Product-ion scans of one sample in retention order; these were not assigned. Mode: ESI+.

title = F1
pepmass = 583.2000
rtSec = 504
m/z (Th),Int.
97.110,14
125.095,20
125.103,17
149.021,11
149.027,33
171.110,14
194.123,9
207.071,57
211.129,11
211.138,35
283.194,23
297.040,35
309.176,13
340.241,11
355.083,100
356.090,40
369.247,13
408.298,14
413.121,21
413.137,21
457.232,8
502.218,8
//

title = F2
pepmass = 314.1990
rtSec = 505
m/z (Th),Int.
105.034,43
105.040,37
105.077,21
107.087,46
119.081,16
133.108,24
135.080,30
141.130,18
149.100,16
153.076,26
158.154,100
169.871,16
171.077,15
173.106,31
177.078,24
179.110,31
207.043,17
209.137,19
227.173,28
237.139,26
269.155,24
296.194,16
//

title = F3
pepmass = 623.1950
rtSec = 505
m/z (Th),Int.
96.094,5
171.100,4
207.066,9
229.042,24
229.051,49
229.134,5
229.146,5
230.054,5
302.141,5
311.128,7
335.177,5
395.068,41
395.081,100
396.075,28
417.170,4
435.210,6
464.397,4
552.350,4
574.651,4
578.268,5
583.298,8
606.206,7
//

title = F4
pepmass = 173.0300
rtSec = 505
m/z (Th),Int.
51.026,13
77.038,46
91.052,6
91.064,7
101.047,11
103.051,5
105.035,100
106.035,5
106.042,5
106.063,5
107.075,5
115.052,8
115.059,17
127.057,5
130.082,13
131.059,6
131.073,5
131.095,12
133.065,5
133.072,12
145.102,5
146.087,10
//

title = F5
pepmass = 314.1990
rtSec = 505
m/z (Th),Int.
83.085,24
105.033,100
107.085,50
131.081,18
135.079,81
153.058,27
157.104,20
158.148,21
158.156,35
159.079,19
159.156,37
167.084,19
177.100,23
209.140,18
214.090,19
215.111,29
223.102,18
254.143,19
268.116,18
280.124,19
296.207,28
297.244,25
//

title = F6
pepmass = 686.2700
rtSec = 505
m/z (Th),Int.
180.104,4
207.071,4
238.147,6
256.154,29
265.117,3
355.086,6
413.124,100
414.132,17
668.262,3
//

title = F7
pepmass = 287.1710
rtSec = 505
m/z (Th),Int.
69.076,7
105.073,4
129.072,5
131.088,6
147.072,3
159.115,4
165.071,5
171.079,57
171.089,39
172.085,6
187.107,3
199.150,7
213.086,4
213.130,100
214.122,3
214.137,7
226.141,13
227.146,30
228.143,3
244.165,5
255.113,3
//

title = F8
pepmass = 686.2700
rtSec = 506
m/z (Th),Int.
180.103,4
207.065,6
238.149,5
256.155,20
257.156,3
265.105,4
355.081,5
413.124,100
414.130,22
668.298,3
//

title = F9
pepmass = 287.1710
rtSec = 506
m/z (Th),Int.
120.086,3
131.081,5
135.124,4
143.085,3
145.061,4
157.101,8
158.095,6
159.115,5
171.082,100
172.084,18
197.101,5
211.105,3
211.116,12
211.127,3
213.125,53
213.135,63
214.134,14
226.137,4
227.137,8
227.147,11
227.159,9
239.144,4
//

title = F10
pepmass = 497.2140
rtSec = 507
m/z (Th),Int.
110.032,10
110.039,10
123.039,6
123.047,8
209.075,4
210.088,100
211.091,6
309.131,10
311.150,11
//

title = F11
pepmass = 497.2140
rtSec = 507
m/z (Th),Int.
110.030,4
110.037,13
123.042,9
210.087,100
211.094,11
281.135,4
281.144,5
309.128,4
311.145,7
397.191,3
//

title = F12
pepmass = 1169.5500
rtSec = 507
m/z (Th),Int.
592.273,43
659.166,30
790.055,35
861.264,48
863.422,57
881.396,35
886.455,30
887.449,42
888.407,45
888.504,33
891.273,37
903.298,45
903.400,33
904.429,42
904.833,85
905.246,37
1038.023,33
1081.149,65
1088.956,40
1133.558,100
1133.597,68
1147.738,43
//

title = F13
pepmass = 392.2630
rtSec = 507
m/z (Th),Int.
100.115,13
104.008,4
142.940,57
157.126,3
157.137,4
183.113,50
184.116,5
211.111,14
228.127,3
265.193,28
266.200,5
293.196,4
310.213,4
311.128,100
//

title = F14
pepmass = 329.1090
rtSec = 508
m/z (Th),Int.
105.037,14
107.052,9
111.121,4
121.059,5
121.068,16
135.046,100
136.049,3
141.054,5
167.074,3
171.080,4
173.061,8
178.062,4
194.062,3
195.066,7
201.073,3
221.087,12
222.084,6
230.081,5
247.117,3
248.170,3
255.221,6
271.161,3
//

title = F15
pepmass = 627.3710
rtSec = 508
m/z (Th),Int.
123.083,7
133.088,8
157.052,8
197.199,8
227.120,6
250.139,7
311.123,100
311.139,90
312.135,10
313.134,16
335.210,7
339.168,13
339.186,9
339.238,8
339.255,41
340.250,8
340.267,10
376.257,7
398.199,8
413.126,13
453.146,7
467.522,8
//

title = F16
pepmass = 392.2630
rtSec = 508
m/z (Th),Int.
100.114,9
100.124,3
112.113,4
142.941,34
157.135,8
183.115,40
184.122,8
211.111,7
228.131,7
239.208,3
265.195,17
293.186,4
311.128,100
//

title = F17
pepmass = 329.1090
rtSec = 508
m/z (Th),Int.
77.040,12
89.042,7
92.026,7
105.029,9
117.070,10
121.065,25
133.032,9
135.048,100
136.048,19
141.064,7
173.056,13
173.064,11
195.068,18
206.057,22
207.122,7
221.085,7
230.076,9
241.078,10
268.093,10
271.243,13
274.164,7
287.132,16
//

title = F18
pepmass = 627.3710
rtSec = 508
m/z (Th),Int.
196.136,10
198.120,10
207.066,10
247.130,12
265.107,13
311.122,100
311.146,51
312.133,36
329.168,9
335.130,14
339.249,42
339.261,14
366.139,9
370.197,10
395.039,10
403.228,10
421.143,14
453.321,22
509.310,11
533.262,10
560.341,13
599.291,10
//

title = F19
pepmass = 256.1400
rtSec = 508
m/z (Th),Int.
69.076,7
109.101,4
146.106,4
158.065,4
172.086,3
181.095,5
184.115,4
185.121,3
186.088,4
186.096,9
186.132,6
187.103,4
196.113,4
200.105,100
200.116,67
201.107,12
212.107,7
214.124,52
215.125,3
226.132,5
238.152,5
238.164,5
//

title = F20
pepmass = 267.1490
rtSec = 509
m/z (Th),Int.
77.043,47
79.056,73
81.071,83
83.087,36
91.056,49
99.050,44
105.033,50
105.069,76
119.082,78
121.102,91
133.096,56
135.115,80
138.131,36
147.042,35
161.135,55
191.189,85
205.174,40
217.192,100
218.209,57
223.133,41
226.217,68
238.167,46
//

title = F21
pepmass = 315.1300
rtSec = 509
m/z (Th),Int.
84.963,21
105.037,100
109.102,91
121.073,19
143.085,52
149.095,31
149.101,29
158.094,23
159.115,26
159.123,20
167.096,21
177.088,68
184.015,20
184.121,20
185.107,23
205.086,37
209.137,42
219.112,25
226.139,30
241.196,41
270.197,26
273.194,39
//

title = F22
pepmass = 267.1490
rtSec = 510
m/z (Th),Int.
69.070,37
91.056,100
93.071,42
95.083,41
98.991,59
109.109,32
110.106,28
111.004,28
119.085,64
120.085,56
148.055,42
159.114,33
160.063,30
161.129,43
184.109,29
186.093,66
205.082,52
209.127,65
211.129,58
212.106,43
221.101,72
224.146,66
//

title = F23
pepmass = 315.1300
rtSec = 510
m/z (Th),Int.
97.069,16
105.036,100
106.044,10
109.099,21
109.107,16
131.085,12
135.083,17
137.106,11
145.073,11
149.101,25
167.088,11
171.078,13
171.123,10
177.096,23
180.104,10
197.097,11
201.171,10
227.070,13
227.183,13
255.155,23
269.206,14
273.182,12
//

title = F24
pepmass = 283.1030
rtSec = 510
m/z (Th),Int.
94.073,32
105.038,47
109.042,33
109.101,77
121.102,37
131.098,100
149.095,38
149.102,29
152.063,27
156.154,42
167.089,24
179.089,33
182.123,33
182.162,44
222.102,51
237.163,27
251.093,99
251.106,30
252.097,28
265.172,37
266.117,36
268.138,25
//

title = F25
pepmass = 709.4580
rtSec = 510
m/z (Th),Int.
207.066,13
248.100,6
256.162,6
392.667,16
404.931,5
423.201,100
451.318,5
466.213,6
485.316,7
502.192,6
541.227,5
564.326,10
569.201,5
570.384,7
576.207,7
580.728,6
600.415,5
628.932,6
668.229,8
668.279,8
674.382,8
691.371,7
//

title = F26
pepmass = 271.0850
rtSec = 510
m/z (Th),Int.
77.040,8
81.074,7
119.092,7
131.085,17
131.094,8
143.086,10
145.966,36
158.096,10
159.086,8
163.118,9
167.147,7
200.135,14
213.119,10
225.074,8
225.085,11
229.184,12
231.180,9
239.083,25
239.094,61
240.089,7
247.023,7
254.114,100
//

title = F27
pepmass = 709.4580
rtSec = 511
m/z (Th),Int.
152.088,9
255.068,5
257.075,5
311.131,9
334.205,5
339.117,4
361.163,6
423.201,100
434.281,12
447.253,4
523.917,5
540.340,5
555.258,6
563.677,5
565.290,5
566.797,6
583.203,4
612.213,4
619.725,5
628.258,6
628.930,4
691.406,5
//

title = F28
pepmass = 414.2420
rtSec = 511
m/z (Th),Int.
84.012,15
161.967,17
163.972,22
178.086,33
211.172,18
231.131,21
231.144,32
270.105,16
271.131,22
291.133,100
291.150,25
292.127,20
292.138,18
315.161,37
330.260,19
333.197,15
333.866,20
373.238,19
378.288,19
396.339,39
396.355,28
397.347,17
//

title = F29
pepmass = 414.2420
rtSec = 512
m/z (Th),Int.
105.029,9
133.101,10
190.060,9
191.063,13
200.963,10
211.176,9
262.270,14
263.165,17
291.132,100
291.155,17
297.052,9
306.251,9
318.187,15
331.155,10
332.211,25
373.201,12
373.231,14
374.231,9
386.275,9
396.344,13
397.348,10
400.132,11
//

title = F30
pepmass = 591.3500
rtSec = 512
m/z (Th),Int.
111.086,100
197.079,31
207.047,35
268.156,37
301.158,39
311.041,32
313.209,32
321.246,32
362.183,35
364.675,44
418.357,38
424.064,35
447.300,55
450.236,54
452.123,37
475.809,45
476.251,34
485.406,45
486.201,46
493.254,80
519.351,59
546.296,49
//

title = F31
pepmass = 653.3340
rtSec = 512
m/z (Th),Int.
102.070,38
118.085,42
135.081,37
201.165,74
225.179,48
270.102,100
311.134,69
312.132,42
413.112,43
413.270,40
431.187,40
437.235,55
465.335,51
488.338,51
542.392,71
572.994,45
573.199,37
573.386,74
612.935,52
619.166,49
644.350,40
644.834,54
//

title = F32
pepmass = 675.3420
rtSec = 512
m/z (Th),Int.
89.069,10
210.114,9
265.115,11
311.127,28
337.224,10
425.055,38
436.114,8
453.107,11
469.243,8
511.174,16
533.417,8
569.329,8
573.308,9
573.326,7
593.244,71
593.263,22
594.255,100
595.240,7
634.938,12
635.351,12
636.357,13
646.343,8
//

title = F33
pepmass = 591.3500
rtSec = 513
m/z (Th),Int.
176.116,48
185.115,40
257.146,35
283.174,41
311.131,51
321.086,36
324.077,46
344.695,67
360.174,40
391.036,41
404.154,100
429.231,35
469.160,40
471.230,36
500.274,51
515.157,56
525.284,48
533.812,41
541.294,38
551.234,38
553.304,41
573.473,59
//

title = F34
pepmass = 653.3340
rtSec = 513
m/z (Th),Int.
73.030,51
149.023,59
204.998,67
269.067,67
293.218,55
311.127,77
329.715,73
335.261,69
337.241,51
365.271,49
395.336,55
430.212,73
449.188,49
450.247,94
451.238,67
482.366,55
571.315,75
571.995,100
608.254,63
618.411,59
625.802,51
636.297,79
//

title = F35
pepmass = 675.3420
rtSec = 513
m/z (Th),Int.
116.886,28
140.063,22
171.064,20
230.054,28
256.875,32
265.112,53
369.218,37
392.229,18
425.061,31
475.284,19
504.238,18
589.231,23
593.234,75
593.254,100
594.276,20
594.361,19
595.265,72
635.340,19
639.344,23
652.812,28
658.351,19
665.848,19
//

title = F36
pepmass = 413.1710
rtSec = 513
m/z (Th),Int.
125.059,38
135.123,62
156.918,59
193.095,33
197.914,60
248.096,35
289.085,35
291.136,100
293.102,44
294.058,57
297.047,69
301.089,85
320.264,38
332.148,69
371.232,47
372.185,84
372.212,72
372.269,77
373.035,89
373.231,58
378.246,35
396.337,44
//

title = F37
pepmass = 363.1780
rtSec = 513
m/z (Th),Int.
100.081,51
127.984,49
149.093,37
156.148,45
183.125,39
187.111,42
189.098,40
239.155,39
247.153,37
248.116,36
254.188,46
261.102,89
261.727,37
281.156,55
282.148,58
288.274,98
319.277,85
322.217,66
323.148,45
323.186,40
323.217,100
323.228,36
//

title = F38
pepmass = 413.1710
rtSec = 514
m/z (Th),Int.
107.053,39
161.968,52
161.977,46
189.069,69
193.105,85
194.119,93
199.116,59
201.115,41
205.122,64
210.020,60
212.106,100
239.169,68
289.142,48
291.126,53
297.035,40
297.051,70
372.163,84
373.199,71
373.238,67
381.185,48
385.184,81
396.365,96
//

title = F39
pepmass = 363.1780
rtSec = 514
m/z (Th),Int.
84.963,19
145.014,19
167.110,24
179.148,28
198.141,20
199.049,48
210.012,20
237.018,43
243.133,38
251.157,25
275.174,28
279.330,30
281.075,31
281.127,100
281.145,38
292.199,23
322.225,36
323.188,33
323.213,81
323.225,74
345.243,36
363.183,90
//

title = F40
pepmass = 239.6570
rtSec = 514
m/z (Th),Int.
88.076,24
102.091,21
116.108,8
200.201,100
//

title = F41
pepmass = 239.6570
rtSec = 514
m/z (Th),Int.
74.061,3
88.076,25
102.091,22
116.108,8
200.201,100
//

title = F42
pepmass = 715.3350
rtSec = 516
m/z (Th),Int.
185.100,35
249.111,33
255.205,33
280.129,35
280.158,61
310.145,60
339.193,69
383.133,50
390.195,61
399.178,36
416.275,37
417.174,40
449.197,39
491.238,51
493.196,36
555.332,68
610.318,36
614.986,47
657.283,44
675.250,53
680.268,100
693.364,94
//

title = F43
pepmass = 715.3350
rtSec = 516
m/z (Th),Int.
191.108,44
340.174,54
346.167,54
384.198,48
386.195,59
400.227,46
401.096,56
459.083,44
476.197,46
485.190,61
527.351,46
548.278,44
554.693,67
566.263,48
568.420,100
581.261,65
594.248,46
613.246,46
614.069,50
633.257,69
641.354,52
681.395,83
//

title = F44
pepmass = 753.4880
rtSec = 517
m/z (Th),Int.
99.042,4
207.066,2
257.148,3
266.125,4
414.149,2
432.103,2
535.279,3
564.951,2
583.730,2
586.793,3
593.329,3
671.300,3
673.229,4
673.258,5
674.397,2
694.195,2
708.458,2
709.462,2
713.325,6
713.969,2
746.287,3
753.495,100
//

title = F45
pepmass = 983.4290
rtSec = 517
m/z (Th),Int.
343.134,5
459.241,4
498.301,3
507.533,8
532.537,7
587.331,3
663.273,30
663.396,3
664.278,6
681.365,3
695.235,5
727.256,3
734.918,3
770.894,3
860.474,3
879.133,3
905.205,3
919.367,3
942.130,3
947.624,3
965.273,4
983.416,100
//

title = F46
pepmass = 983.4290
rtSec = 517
m/z (Th),Int.
343.130,4
359.113,2
445.136,4
452.200,3
537.221,3
543.265,6
563.262,3
655.342,3
663.243,3
663.278,22
664.277,5
785.347,5
827.333,4
838.954,3
901.093,13
901.539,4
936.017,3
942.453,3
943.362,2
961.438,4
964.462,4
983.420,100
//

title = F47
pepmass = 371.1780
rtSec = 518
m/z (Th),Int.
107.086,12
135.086,19
135.116,18
137.099,18
163.113,16
163.145,13
163.152,17
177.131,16
191.108,24
191.136,25
191.145,53
191.158,19
192.157,20
219.137,100
219.149,65
223.175,11
233.164,14
234.075,16
251.165,55
252.168,16
279.159,28
331.216,12
//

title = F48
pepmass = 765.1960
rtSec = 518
m/z (Th),Int.
252.192,2
273.139,2
277.219,3
360.711,4
403.093,3
425.134,3
428.257,3
467.249,2
471.941,2
504.781,4
541.188,3
553.224,2
591.151,3
617.720,4
627.225,2
646.352,2
660.006,4
675.186,3
683.277,4
683.318,3
686.509,3
765.197,100
//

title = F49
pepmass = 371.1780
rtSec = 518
m/z (Th),Int.
119.087,10
135.120,19
137.094,12
149.095,11
149.135,9
163.120,14
163.148,8
163.164,10
173.134,35
191.108,18
191.145,100
191.160,27
192.148,11
195.154,8
197.145,9
219.135,60
219.143,69
223.182,9
233.151,15
251.166,44
279.162,16
331.199,11
//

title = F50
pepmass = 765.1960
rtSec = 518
m/z (Th),Int.
296.222,2
343.131,4
359.112,4
413.133,2
421.134,3
429.187,5
430.271,6
445.232,2
446.149,2
446.237,3
476.564,5
523.265,3
551.136,4
625.262,2
638.245,2
681.389,2
683.245,6
683.282,2
684.942,2
691.302,5
749.191,3
765.204,100
//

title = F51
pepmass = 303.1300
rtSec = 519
m/z (Th),Int.
91.054,5
93.069,4
97.101,8
105.034,31
123.078,4
123.083,7
125.046,5
143.091,4
144.147,7
165.089,29
165.097,22
165.108,5
166.099,6
171.090,8
173.060,100
197.133,4
219.165,4
222.156,7
243.137,8
244.141,4
257.196,4
262.138,4
//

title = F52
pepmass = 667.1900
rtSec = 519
m/z (Th),Int.
171.040,6
179.089,9
191.096,6
242.287,6
343.150,5
346.120,6
346.148,6
427.343,6
435.096,6
443.061,8
467.237,5
470.191,5
485.209,7
503.182,9
537.629,5
543.005,5
574.031,5
591.141,5
591.308,5
649.374,10
650.379,11
667.189,100
//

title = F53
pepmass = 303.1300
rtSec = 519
m/z (Th),Int.
91.060,4
95.086,4
97.101,6
99.051,8
105.033,56
106.040,6
131.089,6
145.062,7
145.073,7
147.082,5
161.083,4
165.095,68
166.105,7
171.086,7
173.060,100
174.067,13
174.133,5
198.899,11
224.151,4
243.147,6
244.149,6
286.066,4
//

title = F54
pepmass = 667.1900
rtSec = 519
m/z (Th),Int.
149.025,3
191.108,3
266.110,5
267.137,3
325.181,3
329.186,5
358.126,4
438.159,3
452.385,4
515.160,3
524.239,6
552.325,3
582.287,4
585.961,4
593.795,7
600.787,5
623.010,4
631.257,4
633.257,6
639.877,6
651.412,3
667.199,100
//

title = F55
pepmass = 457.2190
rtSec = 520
m/z (Th),Int.
217.150,5
217.165,7
218.166,9
219.991,12
245.162,31
246.160,6
255.135,6
273.149,35
273.163,13
277.177,17
277.191,6
278.187,5
286.735,9
287.172,11
301.141,7
305.175,100
306.179,20
315.166,5
333.165,6
337.201,17
375.236,6
423.279,7
//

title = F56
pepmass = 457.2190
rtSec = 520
m/z (Th),Int.
111.090,8
187.153,6
217.160,13
219.984,6
245.145,11
245.155,40
251.171,6
255.146,8
259.122,6
259.161,7
259.173,8
273.151,45
277.177,6
277.189,30
287.172,10
301.143,11
305.179,100
306.183,8
333.181,10
335.156,10
337.203,6
457.215,7
//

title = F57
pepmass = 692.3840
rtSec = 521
m/z (Th),Int.
183.174,54
188.098,58
218.116,68
239.173,71
267.011,36
277.146,45
278.150,35
312.172,43
313.173,36
337.212,38
341.135,35
345.155,39
370.167,42
401.088,35
407.127,74
417.196,41
504.267,36
572.177,41
585.972,41
587.326,100
634.348,68
683.369,42
//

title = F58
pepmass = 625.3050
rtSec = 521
m/z (Th),Int.
109.104,8
155.142,5
223.186,5
314.145,5
317.110,5
321.144,9
323.119,5
333.189,5
339.100,12
346.148,5
367.305,10
410.191,11
445.189,8
452.246,5
465.238,7
501.249,7
506.282,20
527.216,6
537.273,5
544.391,6
585.241,5
625.313,100
//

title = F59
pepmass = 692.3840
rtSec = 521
m/z (Th),Int.
127.079,59
140.073,39
292.178,39
292.196,61
311.142,38
344.142,45
359.187,55
376.190,93
383.200,46
409.244,52
423.192,39
453.217,100
498.886,43
521.561,50
528.212,73
550.190,52
580.170,71
583.231,57
587.923,46
597.858,45
607.371,46
668.788,43
//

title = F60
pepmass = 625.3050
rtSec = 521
m/z (Th),Int.
99.076,7
177.100,13
177.118,7
203.102,9
207.068,10
215.093,13
279.083,12
288.131,9
319.149,7
343.137,13
354.278,8
359.102,7
401.324,11
473.213,9
526.716,19
528.787,10
541.180,8
565.293,11
579.198,16
581.340,8
591.188,9
625.307,100
//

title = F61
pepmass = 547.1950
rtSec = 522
m/z (Th),Int.
59.063,13
100.116,23
213.030,11
213.114,11
233.067,22
252.204,16
312.110,11
327.142,29
334.829,12
347.186,13
365.181,13
381.177,11
399.196,100
399.217,92
400.214,12
400.687,13
401.179,11
485.076,12
491.157,11
491.295,14
507.275,11
507.742,16
//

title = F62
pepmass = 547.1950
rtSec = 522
m/z (Th),Int.
220.978,6
261.083,6
272.699,5
274.224,6
289.184,4
323.190,4
327.143,14
343.142,5
347.231,5
364.186,6
399.200,100
400.190,12
400.216,12
405.243,5
431.122,6
465.172,6
466.170,8
466.243,4
491.160,6
496.273,8
511.270,5
539.322,7
//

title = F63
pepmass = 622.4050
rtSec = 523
m/z (Th),Int.
119.090,22
199.105,22
210.153,22
324.135,30
357.192,25
359.104,46
360.136,24
393.177,30
433.017,23
454.086,51
454.207,23
473.302,24
482.110,62
485.447,26
515.354,25
524.305,25
528.260,24
535.340,28
547.778,100
581.281,24
582.317,25
588.304,28
//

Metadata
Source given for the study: cover crops
Study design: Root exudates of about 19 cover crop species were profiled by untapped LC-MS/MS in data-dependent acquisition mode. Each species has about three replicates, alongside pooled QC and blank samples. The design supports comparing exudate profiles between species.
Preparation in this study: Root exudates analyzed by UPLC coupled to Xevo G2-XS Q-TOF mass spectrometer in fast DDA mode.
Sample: material: root exudate
Dataset: CoverCrop RootExudates LCMS/MS DDA
MassIVE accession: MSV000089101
